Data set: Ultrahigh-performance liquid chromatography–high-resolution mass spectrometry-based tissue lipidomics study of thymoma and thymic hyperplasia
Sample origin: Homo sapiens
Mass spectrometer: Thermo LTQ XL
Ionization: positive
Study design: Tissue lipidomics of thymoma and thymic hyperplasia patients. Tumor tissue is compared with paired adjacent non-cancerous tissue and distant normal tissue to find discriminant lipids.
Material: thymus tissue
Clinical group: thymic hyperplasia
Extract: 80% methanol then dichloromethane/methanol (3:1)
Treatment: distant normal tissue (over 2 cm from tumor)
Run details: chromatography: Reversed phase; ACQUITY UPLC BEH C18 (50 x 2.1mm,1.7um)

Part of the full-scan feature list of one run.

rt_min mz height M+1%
16.47 875.809 2.2e4 -
16.47 1143.369 1.1e4 74
16.47 211.692 7.2e3 -
16.49 899.849 2.8e4 47
16.49 769.711 2.8e4 29
16.49 384.365 1.1e4 -
16.49 950.797 1.1e4 -
16.49 872.520 1.1e4 -
16.49 955.850 9.8e3 -
16.49 904.811 8.8e3 -
16.49 221.412 7.9e3 -
16.49 144.102 5.5e3 -
16.49 211.943 4.8e3 -
16.50 899.823 4.0e4 64
16.50 873.710 3.7e4 -
16.50 873.832 3.6e4 36
16.50 846.732 3.6e4 -
16.50 929.824 3.1e4 -
16.50 218.196 3.0e4 19
16.50 873.853 3.0e4 -
16.50 224.700 2.0e4 33
16.50 338.331 1.7e4 -
16.50 872.982 1.5e4 -
16.50 224.950 1.1e4 -
16.50 444.399 1.1e4 -
16.50 873.576 1.0e4 81
16.50 910.783 9.2e3 -
16.50 218.321 7.4e3 -
16.50 103.094 7.1e3 -
16.50 320.975 4.3e3 -
16.52 200.163 2.6e4 -
16.52 873.890 2.1e4 -
16.52 103.093 2.1e4 -
16.52 218.447 1.7e4 -
16.52 800.647 1.6e4 -
16.52 940.830 1.5e4 -
16.52 273.494 1.2e4 -
16.52 174.128 9.5e3 -
16.52 855.749 9.4e3 -
16.52 1069.853 9.1e3 -
16.52 890.783 8.6e3 -
16.52 873.151 7.7e3 119
16.52 895.818 7.2e3 -
16.52 455.420 4.2e3 -
16.53 903.809 3.7e4 -
16.53 927.845 1.7e4 -
16.53 942.810 1.7e4 44
16.53 856.746 1.7e4 -
16.53 916.795 1.6e4 -
16.53 872.929 1.4e4 -
16.53 940.806 1.3e4 -
16.53 853.717 1.0e4 -
16.53 968.828 8.5e3 -
16.53 881.763 7.9e3 89
16.53 898.969 7.6e3 -
16.53 283.839 5.5e3 -
16.55 198.289 3.2e4 -
16.55 872.896 2.4e4 34
16.55 200.166 1.9e4 -
16.55 872.632 1.4e4 97
16.55 847.731 1.4e4 -
16.55 855.734 1.2e4 -
16.55 873.044 1.1e4 -
16.55 241.565 8.3e3 -
16.55 873.016 8.2e3 -
16.55 413.382 6.5e3 -
16.55 432.237 5.9e3 -
16.56 895.706 2.3e4 -
16.56 898.701 2.0e4 64
16.56 872.865 1.8e4 -
16.56 898.896 1.4e4 -
16.56 429.448 1.3e4 -
16.56 1043.837 1.0e4 101
16.56 898.641 1.0e4 -
16.56 618.404 8.9e3 -
16.56 338.320 8.5e3 -
16.56 315.514 7.1e3 -
16.56 415.389 6.8e3 -
16.56 294.577 5.2e3 -
16.56 287.074 5.1e3 -
16.58 256.264 4.3e3 -
16.59 873.711 1.1e4 -
16.59 429.390 7.0e3 -
16.59 426.321 7.0e3 -
16.59 130.086 6.0e3 -
16.59 256.176 5.4e3 -
16.59 385.359 5.3e3 -
16.59 141.113 5.2e3 -
16.61 284.295 5.9e3 -
16.61 480.416 5.8e3 -
16.61 890.807 5.4e3 -
16.61 126.055 5.0e3 -
16.61 1142.284 4.0e3 -
16.62 978.847 1.2e4 74
16.62 110.060 4.3e3 -
16.62 272.938 4.1e3 -
16.64 914.815 3.7e4 66
16.64 912.799 2.1e4 81
16.64 901.838 7.7e3 -
16.64 865.728 6.9e3 -
